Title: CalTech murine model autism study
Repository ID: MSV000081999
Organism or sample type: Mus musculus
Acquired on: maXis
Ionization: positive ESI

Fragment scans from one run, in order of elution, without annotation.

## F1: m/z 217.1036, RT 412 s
VERY STRONG, over 50% at m/z 217.1030.
MEDIUM, 4 to 15% at m/z 199.1357 / 191.0387 / 176.9717 / 175.9603 / 170.0102 / 153.0836 / 146.9913 / 140.0007 / 134.9644 / 133.9254 / 124.9460 / 116.9867 / 114.9503.

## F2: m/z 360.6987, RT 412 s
VERY STRONG, over 50% at m/z 360.6979.
STRONG, 15 to 50% at m/z 130.0482 / 84.0431.
MEDIUM, 4 to 15% at m/z 352.6855 / 352.1835 / 299.0397 / 200.1209 / 196.1294 / 144.1036 / 130.0856 / 122.0243 / 119.0837 / 85.0266.
WEAK, up to 4% at m/z 351.6893 / 343.2586 / 339.2178 / 330.1831 / 326.1596 / 325.2219 / 318.0088 / 304.1854 / 296.1812 / 284.1861 / 280.9926 / 244.1472 / 210.9274 / 204.9411 / 187.0637 / 171.0804 / 163.1313 / 149.0234 / 147.0791 / 145.0962 / 124.1183 / 121.1038 / 111.9858.

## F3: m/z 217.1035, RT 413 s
VERY STRONG, over 50% at m/z 217.1029.
MEDIUM, 4 to 15% at m/z 212.0980 / 209.9617 / 202.9146 / 198.1534 / 194.9888 / 193.0006 / 183.0362 / 170.1066 / 160.0015 / 159.0044 / 155.9745 / 151.9774 / 141.0064 / 135.9754 / 133.9268 / 132.9572 / 128.9870.
WEAK, up to 4% at m/z 204.2612 / 139.9976.

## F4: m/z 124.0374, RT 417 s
VERY STRONG, over 50% at m/z 124.0381.
WEAK, up to 4% at m/z 113.9654 / 84.9570 / 82.9456 / 80.0489.

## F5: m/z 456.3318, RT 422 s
VERY STRONG, over 50% at m/z 456.3304.
MEDIUM, 4 to 15% at m/z 409.0488 / 379.7296 / 335.9879 / 331.1397 / 317.1273 / 285.0778 / 277.2130 / 276.1275 / 191.0162 / 174.0666 / 167.1366 / 157.0710 / 151.1046 / 149.1337 / 147.1113 / 145.0672 / 95.0849.
WEAK, up to 4% at m/z 434.8800 / 427.5258 / 356.0277 / 332.8789 / 284.9951 / 256.2006 / 255.1618 / 215.9006 / 198.9852 / 189.0244 / 169.0970 / 148.0775 / 142.9373 / 139.1098 / 122.1024 / 116.0670 / 85.0258 / 81.0691.

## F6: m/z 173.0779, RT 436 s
VERY STRONG, over 50% at m/z 173.0775.
MEDIUM, 4 to 15% at m/z 169.0860 / 168.1092 / 167.9658 / 163.0281 / 156.0632 / 155.9727 / 150.0192 / 149.9399 / 140.9555 / 132.9589 / 132.0043 / 131.9246 / 130.9991 / 130.0069 / 113.0342 / 100.9889.

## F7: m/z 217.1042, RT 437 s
VERY STRONG, over 50% at m/z 217.1027.
MEDIUM, 4 to 15% at m/z 195.0205 / 178.0166 / 177.0089 / 176.0934 / 174.9774 / 167.0860 / 159.0491 / 158.9629 / 153.1273 / 137.0189 / 116.9868 / 84.9581 / 80.9466.

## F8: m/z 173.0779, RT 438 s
VERY STRONG, over 50% at m/z 173.0785.
STRONG, 15 to 50% at m/z 131.9292.
MEDIUM, 4 to 15% at m/z 170.0759 / 156.0784 / 154.9583 / 149.0062 / 148.0406 / 130.0589 / 123.9678 / 100.9891 / 95.0840.

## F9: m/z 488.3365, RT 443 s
VERY STRONG, over 50% at m/z 488.3340.
MEDIUM, 4 to 15% at m/z 486.4006 / 485.7680 / 470.3499 / 465.2481 / 427.2415 / 327.2334 / 301.1393 / 184.0769 / 147.0627 / 141.0716 / 135.1146 / 132.0862 / 119.0345 / 115.0497.
WEAK, up to 4% at m/z 486.3328 / 486.1503 / 444.5240 / 427.2030 / 417.7493 / 346.9735 / 314.0964 / 291.1597 / 259.8280 / 233.0435 / 214.1719 / 190.0297 / 184.9686 / 182.0502 / 167.0901 / 150.0350 / 145.0482 / 142.0276 / 131.0815 / 105.0669 / 91.0525.

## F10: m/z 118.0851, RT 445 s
VERY STRONG, over 50% at m/z 118.0838.
MEDIUM, 4 to 15% at m/z 104.9186 / 98.9760 / 97.0159.

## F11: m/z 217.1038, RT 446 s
VERY STRONG, over 50% at m/z 217.1015.
STRONG, 15 to 50% at m/z 176.9788.
MEDIUM, 4 to 15% at m/z 195.0152 / 194.9811 / 192.9566 / 184.0184 / 181.0246 / 174.9936 / 164.9851 / 154.0259 / 151.9757 / 147.0022 / 136.9195 / 136.8807 / 134.9976 / 133.9097 / 107.0279.

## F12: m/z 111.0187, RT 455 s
VERY STRONG, over 50% at m/z 88.0047 / 87.0025.
STRONG, 15 to 50% at m/z 100.9945 / 99.9475 / 97.9986 / 97.0098 / 96.0073 / 83.0000 / 78.9996 / 78.0007.
MEDIUM, 4 to 15% at m/z 106.0130.

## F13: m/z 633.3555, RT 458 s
VERY STRONG, over 50% at m/z 633.3577.
MEDIUM, 4 to 15% at m/z 531.9371 / 472.3384 / 456.3062 / 419.1815 / 363.9279 / 328.1294 / 306.9965 / 305.0621 / 274.1111 / 265.1204 / 236.1162 / 235.1149 / 225.0953 / 184.0725 / 179.0461 / 159.1179 / 147.0756 / 129.1046 / 86.0945 / 85.0290.
WEAK, up to 4% at m/z 631.0959 / 621.2916 / 616.2920 / 497.2225 / 461.9844 / 458.2314 / 393.9513 / 364.0109 / 347.6755 / 253.9869 / 239.1220 / 235.0961 / 226.0990 / 133.1006 / 125.0555.

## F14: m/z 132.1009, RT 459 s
VERY STRONG, over 50% at m/z 132.0994 / 86.0961.
MEDIUM, 4 to 15% at m/z 112.0167 / 96.0771 / 93.0189.

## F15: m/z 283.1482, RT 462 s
VERY STRONG, over 50% at m/z 279.1317 / 278.9444 / 265.0245 / 240.0957 / 196.9263 / 181.0098 / 135.1134 / 112.9889 / 104.0989.
STRONG, 15 to 50% at m/z 281.2522 / 272.1418 / 267.1685 / 264.8583 / 263.1127 / 256.0175 / 224.0000 / 218.0419 / 184.1279 / 176.9931 / 176.9051 / 175.0997 / 167.0092 / 117.9973 / 109.0993.

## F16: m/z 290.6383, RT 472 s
VERY STRONG, over 50% at m/z 266.9055 / 252.0882 / 217.9035 / 198.9633 / 184.0730.
STRONG, 15 to 50% at m/z 282.0962 / 280.1450 / 275.9811 / 273.1498 / 264.9538 / 260.9876 / 254.9832 / 245.0405 / 244.0227 / 240.0990 / 232.8621 / 227.0797 / 215.9209 / 213.0174 / 210.9639 / 209.0541 / 201.9967 / 181.0784 / 176.9565 / 174.9955 / 167.9964 / 155.9454 / 136.9298 / 131.0842 / 131.0044 / 114.9973 / 105.0682 / 104.1033 / 81.0704.

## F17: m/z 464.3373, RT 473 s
VERY STRONG, over 50% at m/z 464.3362.
MEDIUM, 4 to 15% at m/z 462.3322 / 184.0729 / 172.0434 / 109.1002 / 85.0280.
WEAK, up to 4% at m/z 462.5457 / 462.2304 / 426.0901 / 425.7213 / 419.1450 / 418.9431 / 415.2134 / 412.2265 / 404.9973 / 400.0608 / 395.7258 / 367.0445 / 351.0056 / 348.8297 / 278.0376 / 254.0860 / 233.0563 / 175.1474 / 175.1157 / 161.1309 / 151.1505 / 136.0606 / 135.1189 / 131.0845 / 119.0813 / 107.0830 / 105.0660 / 104.1089 / 97.0674 / 81.0665.

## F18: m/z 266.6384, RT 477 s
VERY STRONG, over 50% at m/z 184.0726.
STRONG, 15 to 50% at m/z 261.9193 / 249.1837 / 245.0929 / 243.9197 / 238.9065 / 233.1528 / 225.2679 / 225.0258 / 192.9571 / 182.9631 / 180.9588 / 172.9441 / 169.0447 / 167.0435 / 166.9355 / 162.9465 / 158.0381 / 156.9716 / 154.9378 / 151.1437 / 140.0153 / 136.9298 / 135.0801 / 130.0280 / 126.0029 / 125.0012 / 104.1032 / 99.0783.

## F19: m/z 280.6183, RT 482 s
VERY STRONG, over 50% at m/z 240.0974 / 184.0705 / 136.9306.
STRONG, 15 to 50% at m/z 271.1439 / 259.1235 / 243.1368 / 166.0614 / 154.9414 / 142.9990 / 124.9963 / 88.0381.
MEDIUM, 4 to 15% at m/z 277.1451 / 269.2413 / 228.9827 / 225.0405 / 223.9658 / 214.0491 / 210.9616 / 208.0859 / 207.9964 / 198.9127 / 192.9548 / 182.0328 / 178.9382 / 162.9464 / 140.9864 / 110.9747.

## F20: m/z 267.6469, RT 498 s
VERY STRONG, over 50% at m/z 240.0978 / 184.0729.
STRONG, 15 to 50% at m/z 124.9992.
MEDIUM, 4 to 15% at m/z 241.0979 / 240.0321 / 230.1058 / 226.0968 / 220.9026 / 212.1453 / 194.9627 / 192.9550 / 185.0697 / 184.1327 / 184.0297 / 181.0233 / 180.9539 / 167.0984 / 166.0602 / 162.9493 / 150.9984 / 139.0150 / 136.9317 / 118.9201 / 112.9885 / 104.1066 / 82.0740.

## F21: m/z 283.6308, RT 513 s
VERY STRONG, over 50% at m/z 136.9306 / 118.9178.
STRONG, 15 to 50% at m/z 228.9758 / 210.9662 / 192.9565.
MEDIUM, 4 to 15% at m/z 277.0308 / 275.0697 / 269.1376 / 260.9921 / 247.0625 / 243.1338 / 241.8540 / 235.9280 / 224.9500 / 223.1593 / 220.9494 / 214.2363 / 213.1287 / 211.9708 / 203.2610 / 193.0542 / 174.9431 / 169.0190 / 163.0405 / 154.9363 / 148.9851 / 138.9228 / 120.0181 / 118.9825 / 112.0784 / 88.0383.

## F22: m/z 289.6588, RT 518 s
VERY STRONG, over 50% at m/z 240.0978.
STRONG, 15 to 50% at m/z 256.0078 / 237.9946 / 196.9280 / 184.0710.
MEDIUM, 4 to 15% at m/z 288.1407 / 281.1350 / 280.1359 / 277.1535 / 276.9200 / 265.2572 / 258.0080 / 257.9732 / 252.9520 / 241.9242 / 241.1001 / 228.9434 / 223.9939 / 223.1005 / 214.9405 / 203.2398 / 199.0175 / 189.0053 / 181.0267 / 170.9148 / 121.1018 / 109.0999 / 95.0835 / 88.0772.

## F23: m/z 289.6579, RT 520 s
VERY STRONG, over 50% at m/z 240.0965.
STRONG, 15 to 50% at m/z 288.1427 / 283.9654 / 280.1333 / 279.1402 / 269.1500 / 256.0034 / 252.9625 / 199.9380 / 184.0740 / 180.9104 / 153.0258 / 140.9827 / 122.8874 / 121.1000 / 97.0979.
MEDIUM, 4 to 15% at m/z 284.0244 / 273.0987 / 263.2949 / 258.0184 / 237.9946 / 231.1780 / 225.0450 / 213.0430 / 211.0939 / 205.0284 / 196.9285 / 185.9421 / 170.9206 / 166.0637 / 163.1541 / 156.1029.

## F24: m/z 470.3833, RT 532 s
VERY STRONG, over 50% at m/z 470.3834.
STRONG, 15 to 50% at m/z 85.0274.
MEDIUM, 4 to 15% at m/z 468.3665 / 467.2685 / 243.9922 / 237.8775 / 184.0705 / 91.0535 / 83.0859.
WEAK, up to 4% at m/z 465.2827 / 430.7314 / 408.6537 / 398.2869 / 376.9489 / 365.0265 / 354.1396 / 341.0609 / 338.0133 / 323.2259 / 272.9253 / 268.9623 / 265.0196 / 261.8317 / 217.9501 / 217.1813 / 208.8515 / 205.0630 / 204.1248 / 197.1264 / 162.1079 / 159.0070 / 145.0445 / 144.1055 / 117.0680 / 104.1088 / 93.0548.

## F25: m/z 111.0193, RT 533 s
VERY STRONG, over 50% at m/z 97.9968 / 97.0098 / 88.0027 / 87.0028 / 79.0000.
STRONG, 15 to 50% at m/z 111.0178 / 109.0187 / 107.0108 / 101.0119 / 100.0124 / 99.0092 / 98.9930 / 96.0101 / 89.0005 / 82.9909 / 79.9945 / 77.9986.

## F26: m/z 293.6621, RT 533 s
VERY STRONG, over 50% at m/z 266.1435 / 265.2220 / 240.0961 / 239.9657 / 219.0719 / 201.9574 / 184.0772 / 162.9448 / 149.0128 / 136.9295 / 112.9939.
STRONG, 15 to 50% at m/z 277.2148 / 276.1571 / 274.1719 / 273.1375 / 273.0041 / 253.0541 / 244.0476 / 232.0195 / 229.9879 / 224.9669 / 222.9434 / 220.9189 / 192.9172 / 175.1201 / 165.1255 / 118.9179 / 111.0781 / 104.1075 / 97.0998 / 91.0547 / 86.0985.

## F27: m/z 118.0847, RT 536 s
VERY STRONG, over 50% at m/z 118.0850.
MEDIUM, 4 to 15% at m/z 74.9377.

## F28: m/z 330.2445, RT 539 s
VERY STRONG, over 50% at m/z 330.2436.
STRONG, 15 to 50% at m/z 240.2713.
MEDIUM, 4 to 15% at m/z 328.3218 / 328.2724 / 294.1034 / 284.2402 / 270.3052 / 252.9450 / 227.2451 / 226.2506 / 206.9419 / 170.0128 / 134.0986 / 123.1112 / 103.0492 / 101.0417 / 95.0828 / 84.9992.
WEAK, up to 4% at m/z 314.2746 / 313.2326 / 307.9706 / 290.9336 / 284.9303 / 272.8723 / 248.9184 / 214.9344 / 213.8772 / 201.0455 / 199.9352 / 183.0348 / 171.0830 / 169.7985 / 158.0283 / 150.1335 / 91.0546 / 87.0228.

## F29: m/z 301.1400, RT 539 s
VERY STRONG, over 50% at m/z 301.1421.
MEDIUM, 4 to 15% at m/z 299.2748 / 299.1982 / 297.0546 / 284.9957 / 282.2767 / 281.1544 / 279.0529 / 276.9488 / 274.9885 / 267.9807 / 262.1202 / 258.2592 / 258.1576 / 257.9578 / 256.8901 / 246.9928 / 244.9467 / 238.0785 / 235.0621 / 228.9746 / 224.8935 / 222.9818 / 218.8737 / 202.1634 / 199.0716 / 198.8656 / 194.8623 / 184.9755 / 172.9508 / 162.9002 / 154.9386 / 140.0033 / 111.1156.
WEAK, up to 4% at m/z 258.2833 / 231.9599.

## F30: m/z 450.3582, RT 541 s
VERY STRONG, over 50% at m/z 450.3559.
STRONG, 15 to 50% at m/z 85.0272.
MEDIUM, 4 to 15% at m/z 448.3509 / 433.3359 / 429.7936 / 420.1833 / 408.2711 / 392.2843 / 387.2883 / 350.2182 / 323.7929 / 319.9552 / 301.0504 / 287.1499 / 287.1193 / 280.2940 / 265.0713 / 201.8958 / 184.0713 / 171.0970 / 148.8831 / 136.9286 / 133.0865 / 131.0837 / 130.0249 / 104.1059.
WEAK, up to 4% at m/z 448.3050 / 443.1679 / 435.2216 / 406.3028 / 396.1466 / 341.3070 / 308.0387 / 302.8314 / 298.3040 / 100.1191.
